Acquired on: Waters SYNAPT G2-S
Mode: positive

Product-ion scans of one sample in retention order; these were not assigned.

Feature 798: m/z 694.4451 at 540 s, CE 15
#m/z,I(rel)
323.1313,1
694.4453,100

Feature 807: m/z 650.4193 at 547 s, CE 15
#m/z,I(rel)
631.3958,1
633.6352,1
636.7969,1
650.4191,100

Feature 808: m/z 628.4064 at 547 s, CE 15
#m/z,I(rel)
627.3922,1
627.9910,1
628.4072,100

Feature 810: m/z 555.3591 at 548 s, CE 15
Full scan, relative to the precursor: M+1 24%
#m/z,I(rel)
187.1339,1
230.1072,1
407.1602,1
434.6817,1
534.3334,1
544.0411,1
553.6772,1
555.3605,100

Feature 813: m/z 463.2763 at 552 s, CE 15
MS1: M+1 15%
#m/z,I(rel)
127.0374,3
199.0953,7
215.0886,11
223.0252,3
292.2951,6
292.3064,10
310.3062,5
337.1627,8
419.2256,3
463.2771,100

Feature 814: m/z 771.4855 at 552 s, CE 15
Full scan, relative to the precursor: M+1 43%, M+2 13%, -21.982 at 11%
#m/z,I(rel)
685.3760,1
771.4852,100

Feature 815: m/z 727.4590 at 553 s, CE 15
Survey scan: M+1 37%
#m/z,I(rel)
641.3502,2
642.3525,1
727.4588,100

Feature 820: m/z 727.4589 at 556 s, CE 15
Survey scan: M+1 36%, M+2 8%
#m/z,I(rel)
641.3525,1
727.4592,100

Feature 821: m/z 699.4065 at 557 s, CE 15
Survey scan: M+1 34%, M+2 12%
#m/z,I(rel)
86.0961,1
184.0737,5
699.4064,100

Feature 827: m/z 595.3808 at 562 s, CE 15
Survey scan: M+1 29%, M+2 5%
#m/z,I(rel)
595.3811,100

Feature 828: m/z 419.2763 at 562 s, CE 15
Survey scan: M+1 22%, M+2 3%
#m/z,I(rel)
293.1365,5
419.2761,100

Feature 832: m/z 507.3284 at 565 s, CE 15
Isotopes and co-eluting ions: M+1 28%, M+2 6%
#m/z,I(rel)
166.0657,1
167.9948,1
381.1894,1
382.1916,1
507.3277,100

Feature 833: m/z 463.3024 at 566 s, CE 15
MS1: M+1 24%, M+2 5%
#m/z,I(rel)
107.0860,1
127.0382,1
167.9923,3
226.1100,1
285.8408,1
317.7682,1
337.1590,2
338.1686,1
376.4088,1
463.3015,100

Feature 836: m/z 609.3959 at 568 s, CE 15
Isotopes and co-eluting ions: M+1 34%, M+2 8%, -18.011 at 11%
#m/z,I(rel)
243.1215,1
509.2676,2
609.3962,100

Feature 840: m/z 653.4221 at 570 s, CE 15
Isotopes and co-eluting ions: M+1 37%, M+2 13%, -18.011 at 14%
#m/z,I(rel)
287.1466,1
375.1990,1
553.2962,3
554.3011,2
653.4218,100

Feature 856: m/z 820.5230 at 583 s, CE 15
#m/z,I(rel)
86.0969,4
124.9997,5
162.9529,2
184.0732,57
185.0750,4
637.4664,3
761.4502,53
762.4536,26
763.4508,10
820.5226,100

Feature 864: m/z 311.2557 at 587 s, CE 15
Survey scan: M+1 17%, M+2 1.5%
#m/z,I(rel)
91.0538,17
121.1011,18
139.1154,23
145.0988,20
149.0947,24
168.9916,11
173.1683,16
187.1434,12
201.0997,14
311.2571,100

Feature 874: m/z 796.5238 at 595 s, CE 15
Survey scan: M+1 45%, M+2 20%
#m/z,I(rel)
86.0974,3
162.9540,3
184.0727,23
185.0784,2
575.5050,5
613.4565,2
737.4502,65
738.4540,20
739.4515,8
796.5235,100

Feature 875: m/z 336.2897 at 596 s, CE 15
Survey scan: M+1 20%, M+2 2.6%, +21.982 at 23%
#m/z,I(rel)
117.0706,60
135.9847,66
156.9811,68
169.0337,100
177.9921,94
189.1686,92
211.0127,94
235.1221,60
245.8380,79
291.2351,55

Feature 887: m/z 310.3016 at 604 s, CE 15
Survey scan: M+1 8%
#m/z,I(rel)
72.0442,100
73.0463,39
91.0505,20
128.1068,22
142.1225,29
154.0652,26
171.1582,22
185.1774,33
199.0988,25
267.2569,22

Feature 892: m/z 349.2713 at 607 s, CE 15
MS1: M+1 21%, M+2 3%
#m/z,I(rel)
82.0606,7
149.1098,9
167.9945,8
239.8474,10
251.0847,12
264.1811,5
267.1729,7
282.3264,6
326.7683,6
349.2722,100

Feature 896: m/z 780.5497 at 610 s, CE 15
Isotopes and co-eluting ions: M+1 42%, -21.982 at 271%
#m/z,I(rel)
146.9826,8
184.0737,8
575.5025,16
576.5037,6
597.4841,48
598.4879,21
599.4902,5
721.4769,36
722.4807,15
780.5493,100

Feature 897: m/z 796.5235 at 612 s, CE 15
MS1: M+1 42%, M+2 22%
#m/z,I(rel)
86.0975,3
162.9563,4
184.0751,3
575.5035,4
613.4619,2
614.4661,1
737.4515,47
738.4520,25
739.4568,10
796.5232,100

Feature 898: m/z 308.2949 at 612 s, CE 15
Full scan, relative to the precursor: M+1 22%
#m/z,I(rel)
85.0677,98
91.0526,77
115.0546,81
119.0893,71
137.0416,62
142.1184,100
142.9372,83
187.8791,69
250.9696,65
308.2922,81

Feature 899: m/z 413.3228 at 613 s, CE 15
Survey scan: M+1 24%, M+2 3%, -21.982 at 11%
#m/z,I(rel)
119.0857,21
167.9898,74
170.1481,31
179.1467,27
197.1296,19
224.1172,32
248.2012,27
308.2992,30
345.1583,24
413.3279,100

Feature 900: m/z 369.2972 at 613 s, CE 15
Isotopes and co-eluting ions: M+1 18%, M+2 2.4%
#m/z,I(rel)
94.0176,44
109.0111,65
109.1002,47
113.0425,97
119.0869,79
133.1002,79
165.0917,85
218.1540,68
240.1552,82
325.2089,100

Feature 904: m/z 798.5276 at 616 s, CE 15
#m/z,I(rel)
576.5049,7
614.4629,4
737.4436,8
737.4581,6
738.4549,77
739.4542,44
740.4470,15
740.4685,9
796.5211,11
798.5284,100

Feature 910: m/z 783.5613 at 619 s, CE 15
#m/z,I(rel)
86.0966,8
124.9988,5
184.0737,100
185.0770,3
599.4944,12
722.4834,4
723.4739,5
723.4880,4
783.5701,7

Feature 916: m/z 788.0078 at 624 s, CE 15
#m/z,I(rel)
125.0006,6
184.0734,100
185.0770,13
509.3205,6
597.4866,8
694.1901,5
737.4487,5
748.0406,7
766.1348,6
780.5522,14

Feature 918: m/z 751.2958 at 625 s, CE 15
#m/z,I(rel)
359.2210,57
468.7891,60
471.5432,63
562.5971,100
661.0530,59
689.1196,64
689.4509,79
709.6277,80
735.6553,78
738.8549,78

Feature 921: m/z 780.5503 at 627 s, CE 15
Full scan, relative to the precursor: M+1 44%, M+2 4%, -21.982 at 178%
#m/z,I(rel)
146.9818,8
184.0724,6
575.5019,17
576.5053,5
597.4837,57
598.4872,22
599.4881,6
721.4758,39
722.4790,16
780.5496,100

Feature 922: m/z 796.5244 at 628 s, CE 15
#m/z,I(rel)
184.0756,19
185.0795,4
575.5021,4
575.5121,4
737.4476,47
737.4671,7
738.4543,30
739.4597,7
765.6907,4
796.5236,100

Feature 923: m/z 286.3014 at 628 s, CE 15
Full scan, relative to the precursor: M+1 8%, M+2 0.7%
#m/z,I(rel)
102.0916,6
117.1102,5
145.1439,3
284.2914,3
286.3013,100

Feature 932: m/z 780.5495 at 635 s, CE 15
#m/z,I(rel)
146.9826,10
184.0745,18
575.5009,16
597.4839,48
598.4836,12
598.4964,7
599.4911,6
721.4765,36
722.4798,23
780.5494,100

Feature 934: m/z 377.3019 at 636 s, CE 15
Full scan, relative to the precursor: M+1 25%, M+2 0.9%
#m/z,I(rel)
107.0854,4
135.1155,5
209.1303,5
216.9285,6
227.1051,7
251.2550,6
315.1593,9
330.1800,8
365.1680,5
377.3038,100

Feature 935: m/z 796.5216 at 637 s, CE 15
#m/z,I(rel)
86.0975,15
184.0731,70
435.0381,17
673.5110,25
737.4453,54
737.4615,28
738.4416,29
753.4736,17
785.4835,19
796.5281,100

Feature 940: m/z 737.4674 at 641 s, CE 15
#m/z,I(rel)
497.2911,29
534.3141,31
554.3571,34
571.5563,33
668.9152,34
694.6785,33
702.4240,30
723.9501,27
727.4636,28
737.4726,100

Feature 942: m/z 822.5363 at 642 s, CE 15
#m/z,I(rel)
184.0754,19
533.9894,12
625.1360,9
688.4055,12
745.8768,11
763.4599,36
764.4688,10
790.7456,11
806.1298,12
822.5336,100

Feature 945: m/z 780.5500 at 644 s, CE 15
#m/z,I(rel)
184.0707,12
184.0752,11
597.4858,58
598.4844,23
599.4881,9
721.4669,11
721.4785,32
722.4720,16
723.4873,9
780.5505,100

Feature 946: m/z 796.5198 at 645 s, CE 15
#m/z,I(rel)
184.0747,69
465.2949,17
526.6770,14
673.5124,18
737.4392,12
737.4542,46
738.4451,13
738.4647,15
770.4831,17
796.5213,100

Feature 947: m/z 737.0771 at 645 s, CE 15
#m/z,I(rel)
350.2174,89
424.2659,86
495.3233,92
498.9828,69
539.9343,74
550.6625,79
569.1444,87
633.1335,89
722.1780,100
726.6689,81

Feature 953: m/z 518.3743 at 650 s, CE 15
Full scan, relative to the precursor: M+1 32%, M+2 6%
#m/z,I(rel)
161.0958,59
167.9950,59
251.0429,82
305.1273,67
361.1836,100
362.1936,56
375.2549,72
391.9751,77
476.3222,74
484.2573,74

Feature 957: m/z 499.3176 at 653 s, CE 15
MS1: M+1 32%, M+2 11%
#m/z,I(rel)
105.0722,27
208.0498,17
228.2562,39
243.1621,17
342.0352,24
387.1935,45
430.7247,20
456.8577,21
499.3141,100
499.3249,88

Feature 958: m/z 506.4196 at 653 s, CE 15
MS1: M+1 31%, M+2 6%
#m/z,I(rel)
102.9902,82
145.1008,53
284.7642,60
340.2626,100
340.2691,85
459.5175,48
465.3441,61
479.2320,51
483.8915,56
504.2792,54

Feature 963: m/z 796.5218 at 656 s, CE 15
#m/z,I(rel)
89.0591,15
184.0697,21
184.0754,22
534.3263,17
737.4547,15
739.4522,14
759.8141,15
779.4786,17
794.8210,20
796.5121,100

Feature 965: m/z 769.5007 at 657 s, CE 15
#m/z,I(rel)
184.0745,100
446.9237,18
464.0422,17
495.9600,13
698.1848,14
709.4399,16
724.4464,14
758.5008,17
769.4893,30
769.5061,55

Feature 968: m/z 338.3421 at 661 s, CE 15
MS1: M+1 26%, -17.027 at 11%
#m/z,I(rel)
81.0694,59
93.0722,56
97.0649,65
114.0926,89
121.1018,84
135.1162,100
149.1341,74
303.3086,72
321.3149,73
338.3404,72

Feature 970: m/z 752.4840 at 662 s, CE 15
#m/z,I(rel)
467.5481,21
571.8203,22
603.7629,18
666.1603,19
681.5000,20
692.8549,23
725.6822,21
736.1152,19
741.2610,29
752.4742,100

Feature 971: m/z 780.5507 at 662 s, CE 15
#m/z,I(rel)
146.9826,12
184.0741,21
575.5037,13
576.5073,11
597.4905,23
721.4698,11
721.4797,26
741.4777,15
775.2845,11
780.5494,100

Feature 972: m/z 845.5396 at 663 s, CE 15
#m/z,I(rel)
184.0744,49
580.7014,52
765.2767,56
770.4937,45
780.5446,100
809.5174,47
825.9648,48
826.2863,44
842.8914,46
845.5363,50

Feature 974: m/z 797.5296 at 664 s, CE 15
#m/z,I(rel)
184.0737,100
715.8585,54
738.4629,50
749.0329,48
782.0814,43
782.5247,70
784.9083,42
787.4930,41
791.9252,47
797.5273,45

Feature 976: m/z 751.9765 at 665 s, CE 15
#m/z,I(rel)
479.1058,90
480.2945,59
552.0961,78
564.0093,57
599.2162,63
660.4166,82
727.7302,64
740.8727,78
741.0523,84
751.9795,100

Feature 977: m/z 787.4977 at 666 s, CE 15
#m/z,I(rel)
124.9987,17
184.0743,100
569.3536,17
710.3141,16
710.4550,11
731.5002,13
753.7838,15
761.3381,13
776.4815,15
787.5026,29

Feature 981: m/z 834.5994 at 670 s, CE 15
#m/z,I(rel)
86.0965,13
125.0007,6
184.0738,100
336.8721,3
650.5898,5
771.6946,4
832.9706,3
834.5983,55

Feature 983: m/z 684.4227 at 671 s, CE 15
#m/z,I(rel)
370.0911,75
401.2506,100
422.2664,62
487.3253,58
495.3236,96
595.3766,71
637.9252,74
642.7227,85
655.8278,62
678.4552,76

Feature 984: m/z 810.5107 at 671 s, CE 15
#m/z,I(rel)
184.0731,100
573.8665,29
585.1688,17
606.6332,15
614.7248,18
641.1449,27
799.6520,19
801.2001,19
807.5397,17
810.5227,37

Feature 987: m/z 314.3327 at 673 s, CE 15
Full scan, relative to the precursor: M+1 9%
#m/z,I(rel)
100.0769,3
102.0905,4
116.1056,3
116.1098,3
306.0399,3
314.3325,100

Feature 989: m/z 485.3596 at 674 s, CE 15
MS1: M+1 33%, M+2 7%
#m/z,I(rel)
57.0703,2
122.9731,1
167.0711,1
297.8627,2
361.1453,1
384.2169,1
395.2419,1
419.6779,1
425.3780,1
485.3587,100

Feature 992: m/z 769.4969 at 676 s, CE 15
#m/z,I(rel)
300.6729,100
389.3938,76
640.2706,74
717.3167,82
724.2034,99
729.3174,64
735.4612,65
758.9884,87
761.9846,69
767.8724,70

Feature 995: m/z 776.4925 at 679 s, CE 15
#m/z,I(rel)
89.0600,36
188.1067,44
514.9889,32
527.9915,30
542.3395,30
662.1716,31
711.2148,34
748.6425,45
765.0577,33
776.4901,100

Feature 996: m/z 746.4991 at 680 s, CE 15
#m/z,I(rel)
184.0746,88
440.6683,86
521.5840,82
533.9938,72
569.3480,98
628.8899,78
663.0839,79
707.6310,71
733.4667,63
735.2706,100

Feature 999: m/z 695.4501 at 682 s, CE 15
#m/z,I(rel)
404.2373,86
408.2404,57
454.2583,72
577.3494,77
633.9952,69
642.8974,52
645.6179,54
672.9059,53
680.4159,100
684.0865,73

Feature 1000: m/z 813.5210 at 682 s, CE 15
#m/z,I(rel)
184.0740,100
650.6259,56
700.4565,49
758.8022,46
767.4937,50
791.6771,53
793.3630,65
802.1097,90
802.9099,55
813.5198,56

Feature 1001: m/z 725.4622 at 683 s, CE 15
#m/z,I(rel)
443.0245,52
467.3105,63
506.1625,100
542.4816,52
542.4944,49
553.0109,82
586.6993,74
611.3869,55
686.6864,45
725.4595,56

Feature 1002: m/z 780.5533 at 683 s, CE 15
#m/z,I(rel)
184.0761,20
412.9634,23
597.4708,28
597.4831,59
721.4596,23
721.4769,20
734.2167,18
734.2722,22
755.6920,18
780.5490,100

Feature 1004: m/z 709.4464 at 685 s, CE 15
#m/z,I(rel)
285.1024,43
480.2871,53
495.2667,56
526.1771,47
614.2144,51
619.8398,100
631.6450,47
688.8220,60
707.9445,44
709.4449,44

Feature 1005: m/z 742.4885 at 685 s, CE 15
#m/z,I(rel)
442.8820,100
455.1823,61
495.9754,58
515.8290,56
633.5907,59
689.2108,63
706.7947,82
715.1014,57
727.9249,97
732.6430,97

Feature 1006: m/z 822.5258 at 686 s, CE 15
#m/z,I(rel)
519.9702,46
674.4185,44
765.4809,48
792.1621,100
808.1019,41
811.0961,43
811.5172,72
813.8400,47
819.9350,55
820.9456,58

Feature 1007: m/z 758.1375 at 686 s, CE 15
#m/z,I(rel)
184.0742,100
185.0780,21
457.5228,18
519.3135,14
538.3204,22
559.5881,17
586.3756,11
656.6232,19
659.5946,10
687.4202,10

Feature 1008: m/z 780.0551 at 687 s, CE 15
#m/z,I(rel)
184.0740,80
301.1949,62
493.9693,47
597.4809,100
606.0416,53
614.0062,54
629.8995,47
701.1840,47
722.4929,59
739.4628,68

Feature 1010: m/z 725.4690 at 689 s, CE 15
#m/z,I(rel)
449.7631,59
483.6548,100
615.7808,87
632.9603,52
691.9241,70
699.3330,76
701.9528,56
709.0314,85
723.6507,64
725.4630,61

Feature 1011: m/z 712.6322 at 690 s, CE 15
#m/z,I(rel)
504.9032,45
542.5306,54
552.1399,44
573.3495,75
581.0999,48
626.1353,100
679.4270,55
688.2661,75
704.1096,82
712.6426,75

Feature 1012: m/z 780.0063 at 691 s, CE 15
#m/z,I(rel)
184.0721,100
474.7692,40
543.4553,43
570.3437,52
597.4727,55
598.4861,38
652.1987,52
653.4208,53
673.4305,38
735.4855,43

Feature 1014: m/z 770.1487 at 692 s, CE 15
#m/z,I(rel)
86.0957,27
184.0732,100
459.7404,25
576.2053,39
578.4997,44
621.3882,29
632.4049,31
694.6844,26
752.6777,41
753.6654,29

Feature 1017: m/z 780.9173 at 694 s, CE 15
#m/z,I(rel)
146.9839,63
184.0722,96
479.3059,51
536.8320,100
622.7052,70
667.4232,57
748.9669,63
752.7062,75
753.4698,59
772.0387,79

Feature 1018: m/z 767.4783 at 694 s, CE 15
#m/z,I(rel)
144.1154,23
184.0720,29
419.5143,27
437.3372,23
499.9543,23
605.8781,24
692.0336,24
708.6591,24
754.6725,25
767.4797,100

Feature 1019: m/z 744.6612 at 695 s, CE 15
#m/z,I(rel)
184.0737,100
484.4929,51
527.9878,47
592.6100,46
610.6335,47
611.3828,74
706.9337,62
712.0428,46
729.7919,44
733.6289,65

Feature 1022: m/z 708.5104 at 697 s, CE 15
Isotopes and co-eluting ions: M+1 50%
#m/z,I(rel)
383.1403,21
439.2033,50
495.2652,100
496.2690,31
551.3279,57
552.3294,22
607.3896,44
608.3920,23
663.4544,52
664.4561,26

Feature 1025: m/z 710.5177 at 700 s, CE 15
#m/z,I(rel)
439.2018,27
440.2053,36
495.2652,42
496.2688,100
551.3294,20
552.3314,57
608.3926,50
664.4534,64
664.4649,28
665.4600,29

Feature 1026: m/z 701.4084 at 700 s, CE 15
#m/z,I(rel)
184.0743,2
438.8518,1
439.1991,2
495.2547,1
495.2665,3
536.3436,1
551.3252,4
607.3901,2
663.4493,3
701.4084,100

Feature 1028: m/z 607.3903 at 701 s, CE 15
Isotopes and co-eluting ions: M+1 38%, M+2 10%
#m/z,I(rel)
327.0779,59
383.1399,53
439.2031,78
440.2076,24
495.2641,100
496.2683,43
551.3195,17
551.3312,24
552.3304,16
607.3871,15

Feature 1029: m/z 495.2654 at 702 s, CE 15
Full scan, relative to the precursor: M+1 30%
#m/z,I(rel)
215.0247,6
251.0457,8
327.0780,100
328.0816,26
383.1405,56
384.1407,6
439.2024,50
440.2018,11
440.2115,7
495.2645,45

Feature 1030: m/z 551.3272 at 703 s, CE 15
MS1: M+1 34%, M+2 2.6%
#m/z,I(rel)
327.0782,100
328.0832,14
383.1399,56
384.1425,18
439.2026,68
440.2079,22
495.2650,100
496.2663,40
497.2775,7
551.3234,23

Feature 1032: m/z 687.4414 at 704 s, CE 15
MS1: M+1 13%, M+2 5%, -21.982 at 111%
#m/z,I(rel)
229.2116,2
305.7444,2
400.8674,2
416.2536,3
462.5164,5
478.7085,2
511.6628,2
512.3184,2
685.4323,2
687.4406,100

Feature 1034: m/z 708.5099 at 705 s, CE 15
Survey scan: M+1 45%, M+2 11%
#m/z,I(rel)
383.1397,21
439.2029,47
495.2646,100
496.2683,33
551.3272,56
552.3317,21
607.3897,51
608.3919,25
663.4524,76
664.4551,35

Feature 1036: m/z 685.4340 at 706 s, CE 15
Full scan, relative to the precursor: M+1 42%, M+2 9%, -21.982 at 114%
#m/z,I(rel)
685.3816,1
685.4337,100

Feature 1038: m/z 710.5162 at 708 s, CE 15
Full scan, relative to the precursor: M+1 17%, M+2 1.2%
#m/z,I(rel)
439.2046,21
440.2059,47
495.2657,46
496.2686,100
497.2733,27
552.3307,79
608.3917,70
609.3954,18
664.4554,100
665.4592,25

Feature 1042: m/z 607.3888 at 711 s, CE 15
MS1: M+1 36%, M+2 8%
#m/z,I(rel)
327.0777,56
328.0803,10
383.1411,39
439.2051,52
440.2057,11
495.2683,100
496.2791,12
551.3261,50
552.3309,11
607.3957,14

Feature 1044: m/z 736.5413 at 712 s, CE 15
#m/z,I(rel)
338.1855,92
495.2621,96
506.3105,96
550.7446,87
580.1656,84
595.7610,100
684.7817,90
709.0373,99
709.2408,98
727.9489,79

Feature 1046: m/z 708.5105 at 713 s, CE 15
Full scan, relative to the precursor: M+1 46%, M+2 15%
#m/z,I(rel)
383.1406,20
439.2021,51
495.2655,100
496.2694,37
551.3262,57
552.3286,26
607.3893,73
608.3890,20
663.4510,72
664.4559,29

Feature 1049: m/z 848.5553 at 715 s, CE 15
#m/z,I(rel)
184.0732,17
541.3216,8
789.4744,27
789.4903,12
790.4714,13
790.4927,19
812.3250,7
837.7342,10
846.8869,11
848.5491,100

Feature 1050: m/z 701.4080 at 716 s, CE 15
#m/z,I(rel)
59.0491,17
184.0726,35
390.0578,17
446.4650,16
468.2795,24
495.3172,19
557.6336,29
574.0249,20
691.6185,21
701.4048,100

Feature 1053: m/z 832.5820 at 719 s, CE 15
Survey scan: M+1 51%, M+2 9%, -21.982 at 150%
#m/z,I(rel)
184.0724,27
341.3089,5
627.5306,6
649.5150,83
650.5060,7
650.5245,32
651.5229,7
773.5076,42
774.5083,21
832.5792,100

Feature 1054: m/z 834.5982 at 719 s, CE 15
#m/z,I(rel)
184.0736,100
638.8015,18
649.5148,20
650.5117,18
650.5215,40
651.5172,15
774.5138,33
775.5081,13
832.5817,13
834.5912,56

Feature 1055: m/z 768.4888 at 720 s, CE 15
#m/z,I(rel)
184.0732,38
184.0795,75
451.0234,57
534.3242,38
538.6920,46
603.2715,38
607.1362,56
742.4730,100
748.1595,46
758.6827,38

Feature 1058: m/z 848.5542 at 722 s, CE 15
#m/z,I(rel)
213.8023,9
690.6772,7
718.9489,7
789.3546,9
789.4796,57
790.4899,13
809.0342,8
822.6238,7
825.2100,10
848.5529,100

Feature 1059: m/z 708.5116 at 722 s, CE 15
#m/z,I(rel)
439.2020,40
439.2108,19
495.2636,100
496.2684,29
551.3268,52
552.3354,32
607.3904,73
608.3984,17
663.4532,71
664.4517,30

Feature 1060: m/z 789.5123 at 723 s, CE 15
#m/z,I(rel)
184.0727,100
589.6005,22
679.6697,27
724.1132,24
764.3207,30
767.8329,23
770.8831,28
780.3092,24
781.7603,24
789.5053,41

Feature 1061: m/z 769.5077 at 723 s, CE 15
#m/z,I(rel)
86.0982,18
124.9994,13
184.0730,100
548.9078,16
645.7296,15
723.1341,17
731.1366,24
733.6680,16
737.8058,14
769.5165,15

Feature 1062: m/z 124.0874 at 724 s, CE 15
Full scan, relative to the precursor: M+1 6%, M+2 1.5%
#m/z,I(rel)
88.1625,30
93.5311,25
124.0892,100
